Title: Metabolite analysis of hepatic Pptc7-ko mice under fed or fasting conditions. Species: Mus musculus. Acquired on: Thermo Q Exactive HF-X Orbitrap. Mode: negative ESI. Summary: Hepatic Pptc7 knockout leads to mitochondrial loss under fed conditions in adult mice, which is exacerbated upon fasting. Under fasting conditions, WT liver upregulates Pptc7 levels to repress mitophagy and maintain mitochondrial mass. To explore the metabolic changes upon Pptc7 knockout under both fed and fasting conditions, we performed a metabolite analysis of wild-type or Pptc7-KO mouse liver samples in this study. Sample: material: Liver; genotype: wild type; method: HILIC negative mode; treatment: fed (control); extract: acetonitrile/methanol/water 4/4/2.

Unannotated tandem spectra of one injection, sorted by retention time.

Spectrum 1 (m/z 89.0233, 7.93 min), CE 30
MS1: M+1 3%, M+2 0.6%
picco 71.0127: 2 | picco 85.9907: 1 | picco 87.0078: 2 |
picco 89.0234: 100

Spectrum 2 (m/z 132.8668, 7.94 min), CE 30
picco 132.8669: 100

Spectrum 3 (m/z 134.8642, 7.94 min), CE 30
picco 134.8646: 100 | picco 134.8935: 3

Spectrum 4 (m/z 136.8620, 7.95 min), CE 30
picco 94.9795: 1 | picco 136.8618: 100

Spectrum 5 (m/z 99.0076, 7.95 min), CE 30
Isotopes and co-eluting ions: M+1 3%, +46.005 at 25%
picco 59.0127: 6 | picco 71.0128: 100 | picco 82.9530: 4 |
picco 99.0077: 78

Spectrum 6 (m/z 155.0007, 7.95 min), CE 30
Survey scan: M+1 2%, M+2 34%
picco 59.0127: 100

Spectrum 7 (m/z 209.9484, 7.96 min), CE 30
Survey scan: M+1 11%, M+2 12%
picco 61.9872: 98 | picco 209.9485: 100

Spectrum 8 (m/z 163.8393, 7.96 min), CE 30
picco 66.0086: 2 | picco 147.0443: 2 | picco 163.8394: 100

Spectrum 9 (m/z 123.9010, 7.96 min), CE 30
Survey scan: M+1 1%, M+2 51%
picco 79.9563: 2 | picco 123.9010: 100

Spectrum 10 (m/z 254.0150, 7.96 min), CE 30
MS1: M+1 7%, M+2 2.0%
picco 61.9873: 100 | picco 217.8495: 19

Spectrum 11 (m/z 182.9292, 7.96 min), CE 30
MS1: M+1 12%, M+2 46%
picco 61.9872: 77 | picco 182.9294: 100

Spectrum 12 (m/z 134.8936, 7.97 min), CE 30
picco 99.9246: 1 | picco 134.8936: 100

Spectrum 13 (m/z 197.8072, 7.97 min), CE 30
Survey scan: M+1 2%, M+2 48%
picco 160.8412: 23 | picco 162.8382: 63 | picco 197.8074: 100

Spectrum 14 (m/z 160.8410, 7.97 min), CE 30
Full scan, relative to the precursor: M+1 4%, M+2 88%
picco 61.9872: 1 | picco 123.9010: 1 | picco 125.8988: 2 |
picco 160.8414: 100

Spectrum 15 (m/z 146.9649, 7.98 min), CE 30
picco 57.9745: 5 | picco 61.9872: 100

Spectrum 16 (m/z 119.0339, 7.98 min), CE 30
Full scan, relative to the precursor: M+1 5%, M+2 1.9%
picco 61.9872: 100 | picco 62.9842: 5 | picco 78.9435: 5 |
picco 79.9562: 7 | picco 85.0976: 5 | picco 92.9311: 4 |
picco 94.0288: 8 | picco 110.0381: 4

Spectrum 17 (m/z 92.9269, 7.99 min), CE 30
picco 57.0467: 1 | picco 63.9612: 1 | picco 65.0134: 6 |
picco 65.9975: 1 | picco 66.0360: 1 | picco 92.9269: 100

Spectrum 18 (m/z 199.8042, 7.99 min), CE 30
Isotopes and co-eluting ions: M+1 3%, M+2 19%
picco 162.8382: 45 | picco 164.8352: 42 | picco 199.8043: 100

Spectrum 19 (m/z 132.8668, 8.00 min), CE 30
picco 132.8668: 100 | picco 132.8993: 3 | picco 132.9626: 1 |
picco 132.9693: 1

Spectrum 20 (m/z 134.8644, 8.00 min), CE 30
picco 134.8645: 100 | picco 134.8936: 59 | picco 134.9682: 1

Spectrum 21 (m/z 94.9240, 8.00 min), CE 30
picco 76.9689: 46 | picco 94.9240: 100

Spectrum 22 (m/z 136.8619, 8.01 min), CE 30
picco 136.8619: 100 | picco 136.8907: 45 | picco 136.9621: 1 |
picco 136.9691: 1

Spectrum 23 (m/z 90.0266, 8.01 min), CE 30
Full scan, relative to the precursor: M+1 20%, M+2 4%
picco 72.0162: 2 | picco 78.9082: 1 | picco 78.9535: 1 |
picco 88.0112: 2 | picco 90.0268: 100

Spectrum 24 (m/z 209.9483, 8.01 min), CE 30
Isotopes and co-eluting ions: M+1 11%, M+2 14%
picco 61.9872: 96 | picco 209.9485: 100

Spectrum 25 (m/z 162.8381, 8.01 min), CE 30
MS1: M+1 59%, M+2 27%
picco 103.0026: 1 | picco 118.9915: 2 | picco 162.8385: 100

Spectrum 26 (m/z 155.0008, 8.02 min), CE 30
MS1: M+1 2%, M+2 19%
picco 59.0127: 100 | picco 61.9872: 12

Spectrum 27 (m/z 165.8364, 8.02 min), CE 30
picco 66.0087: 3 | picco 165.8365: 100

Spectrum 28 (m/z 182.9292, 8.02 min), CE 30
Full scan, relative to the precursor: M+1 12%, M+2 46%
picco 61.9872: 74 | picco 182.9294: 100

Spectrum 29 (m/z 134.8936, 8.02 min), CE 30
picco 134.8646: 100 | picco 134.8935: 33

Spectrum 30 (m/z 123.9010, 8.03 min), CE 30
picco 79.9563: 3 | picco 123.9010: 100
